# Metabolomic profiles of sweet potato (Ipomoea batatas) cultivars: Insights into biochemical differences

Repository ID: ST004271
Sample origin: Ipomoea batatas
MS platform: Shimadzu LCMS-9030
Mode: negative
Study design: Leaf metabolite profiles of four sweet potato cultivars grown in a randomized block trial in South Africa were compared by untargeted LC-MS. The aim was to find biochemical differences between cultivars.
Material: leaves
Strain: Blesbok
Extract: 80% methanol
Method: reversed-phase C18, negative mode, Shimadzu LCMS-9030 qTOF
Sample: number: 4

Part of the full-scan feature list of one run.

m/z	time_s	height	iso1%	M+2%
977.2378	237	3.3e3	52	-
500.1295	237	2.3e3	-	-
515.5040	237	1.4e3	-	-
509.2131	237	1.2e3	-	-
915.2019	237	1.2e3	-	-
193.3457	237	1.2e3	-	-
337.1516	237	1.1e3	-	-
715.2265	237	9.9e2	-	-
507.1530	237	9.5e2	-	-
546.1331	237	8.0e2	-	-
133.0292	238	2.8e3	-	-
487.1261	238	2.3e3	-	-
820.2125	238	1.1e3	-	-
694.1068	238	9.0e2	-	-
403.1156	238	7.9e2	-	-
161.0241	238	3.0e3	-	-
727.2189	238	1.8e3	-	-
669.1854	238	1.3e3	-	-
695.2959	238	1.3e3	-	-
626.1267	238	1.2e3	-	-
507.1139	238	1.0e3	-	-
689.1295	238	9.3e2	-	-
515.4152	238	8.8e2	113	-
539.2326	238	8.6e2	-	-
556.0934	238	8.3e2	-	-
827.1171	238	8.1e2	-	-
515.8688	238	1.8e3	-	-
515.7978	238	1.6e3	-	-
646.1727	238	1.2e3	66	-
516.3565	238	1.1e3	-	-
527.2142	238	1.1e3	-	-
515.6474	238	8.5e2	-	-
584.0882	238	8.2e2	-	-
693.2796	238	3.2e3	44	35
353.0321	238	1.1e3	-	-
515.5335	238	1.1e3	-	-
515.4341	238	8.2e2	-	-
547.2186	238	1.6e3	-	-
134.0023	238	1.4e3	-	-
134.0361	238	1.2e3	-	-
193.3791	238	1.0e3	-	-
387.1113	239	2.7e3	-	-
415.1529	239	1.3e3	-	-
824.2186	239	1.2e3	-	-
771.1807	239	1.1e3	-	-
681.1830	239	1.0e3	-	-
559.1456	239	2.3e3	32	-
515.0794	239	1.7e3	-	-
739.1354	239	1.4e3	-	-
483.0917	239	9.2e2	-	-
693.1032	239	2.5e3	-	-
531.1448	239	1.2e3	-	-
490.1077	239	1.1e3	-	-
193.4747	239	1.1e3	-	-
527.1752	239	7.9e2	-	-
509.1679	239	2.3e3	37	-
743.2760	239	1.3e3	41	-
911.1382	239	1.3e3	-	-
306.0998	239	1.2e3	-	-
516.0622	239	9.5e2	-	-
525.1624	239	8.5e2	-	-
869.2252	240	2.3e3	-	-
635.2739	240	1.1e3	-	-
516.0088	240	1.0e3	-	-
493.1750	240	9.9e2	-	-
396.0113	240	8.9e2	-	-
675.1349	240	8.8e2	-	-
399.1327	240	8.5e2	-	-
678.2792	240	8.5e2	-	-
849.1487	240	8.3e2	-	-
533.0951	240	1.8e3	35	-
680.1625	240	1.7e3	-	-
497.1107	240	1.3e3	-	-
515.7767	240	1.3e3	-	-
515.8967	240	1.2e3	-	-
781.2030	240	2.5e3	39	30
353.0034	240	2.4e3	-	-
691.1319	240	1.3e3	-	-
851.1635	240	1.1e3	-	-
573.1663	240	1.1e3	-	-
335.0570	240	1.0e3	-	-
655.2043	240	8.7e2	-	-
517.6200	240	8.3e2	-	-
611.1790	240	2.3e3	-	-
671.2025	240	1.9e3	41	-
506.2695	240	1.6e3	38	-
699.1354	240	1.3e3	50	-
385.1052	240	1.1e3	-	-
702.1347	240	1.0e3	-	-
483.1517	240	3.2e3	-	-
679.2630	240	1.9e3	47	-
411.1335	240	1.8e3	-	-
515.3362	240	1.2e3	-	-
674.1248	240	1.2e3	-	-
515.7280	240	1.2e3	-	-
515.3862	240	1.1e3	-	-
430.1811	240	1.0e3	-	-
861.2379	240	8.5e2	-	-
709.1787	241	3.2e3	42	-
579.1366	241	2.5e3	40	-
498.3383	241	1.2e3	-	-
616.1619	241	1.1e3	-	-
678.3012	241	1.0e3	-	-
516.0844	241	9.7e2	-	-
473.2045	241	9.4e2	-	-
703.1336	241	8.7e2	-	-
678.3327	241	8.3e2	-	-
349.1509	241	1.9e3	-	-
353.0088	241	1.4e3	-	-
393.1772	241	1.4e3	-	-
548.2254	241	1.2e3	-	-
515.9111	241	1.1e3	-	-
515.5881	241	9.2e2	-	-
691.2650	241	9.2e2	-	-
345.1095	241	2.9e3	-	-
553.2285	241	2.0e3	38	-
193.1481	241	1.5e3	-	-
511.1746	241	1.3e3	-	-
338.0730	241	1.1e3	-	-
558.0652	241	1.0e3	-	-
711.1892	241	1.0e3	-	-
740.2316	241	8.4e2	-	-
481.1728	241	1.9e3	43	-
515.6259	241	1.6e3	-	-
612.1826	241	1.1e3	-	-
359.0889	241	8.0e2	-	-
549.1662	242	2.0e3	-	-
462.2434	242	1.7e3	-	-
516.0158	242	1.5e3	-	-
671.2645	242	8.6e2	-	-
281.1397	242	1.7e3	-	-
309.1016	242	1.3e3	-	-
515.5068	242	1.2e3	-	-
779.1887	242	1.0e3	-	-
475.1222	242	1.0e3	-	-
239.1292	242	1.0e3	-	-
597.3886	242	2.3e3	36	-
287.1504	242	2.2e3	-	-
439.1621	242	2.1e3	38	-
701.1329	242	1.9e3	-	-
787.1572	242	1.8e3	38	-
515.7540	242	1.7e3	-	-
515.3486	242	1.7e3	62	-
515.2281	242	1.5e3	-	-
539.1128	242	1.5e3	33	-
477.2345	242	1.4e3	-	-
484.1555	242	1.2e3	-	-
825.2271	242	1.0e3	-	-
487.3066	242	8.8e2	-	-
995.2314	242	2.1e3	52	-
475.2558	242	1.4e3	-	-
333.1394	242	1.3e3	-	-
408.2004	242	1.2e3	-	-
769.4074	242	8.5e2	-	-
519.2458	243	2.4e3	51	-
432.1403	243	1.5e3	-	-
516.7454	243	1.1e3	-	-
329.1139	243	1.1e3	-	-
515.5415	243	9.2e2	-	-
550.1674	243	8.8e2	-	-
615.1082	243	8.4e2	-	-
869.2451	243	8.3e2	-	-
609.2209	243	1.9e3	-	-
508.2922	243	1.8e3	44	-
578.1978	243	1.5e3	-	-
539.2270	243	1.5e3	-	-
415.1979	243	1.5e3	40	-
930.3243	243	9.9e2	-	-
541.1335	243	8.4e2	-	-
435.0934	243	2.1e3	21	-
191.0193	243	1.0e3	-	-
397.1508	243	9.9e2	-	-
415.1575	243	9.3e2	-	-
453.1428	243	8.5e2	-	-
623.2376	243	2.5e3	41	-
867.3141	243	9.9e2	-	-
347.1718	243	9.4e2	-	-
331.1228	243	8.2e2	-	-
803.2256	243	2.2e3	-	-
513.2244	243	1.7e3	-	-
451.1631	243	1.6e3	-	-
431.1926	243	1.5e3	-	-
452.1399	243	1.2e3	-	-
841.2582	243	1.2e3	-	-
930.3243	243	9.9e2	-	-
608.2263	243	9.4e2	-	-
685.2144	243	7.9e2	-	-
652.2166	244	2.8e3	56	-
385.1521	244	1.7e3	-	-
819.3135	244	1.5e3	-	-
829.2973	244	1.3e3	-	-
705.1488	244	9.6e2	-	-
593.1885	244	9.4e2	-	-
523.2642	244	8.7e2	-	-
639.1369	244	8.3e2	-	-
765.2606	244	8.2e2	-	-
708.2029	244	2.4e3	-	-
495.1514	244	2.4e3	-	-
509.2078	244	1.8e3	-	-
441.1778	244	1.7e3	-	-
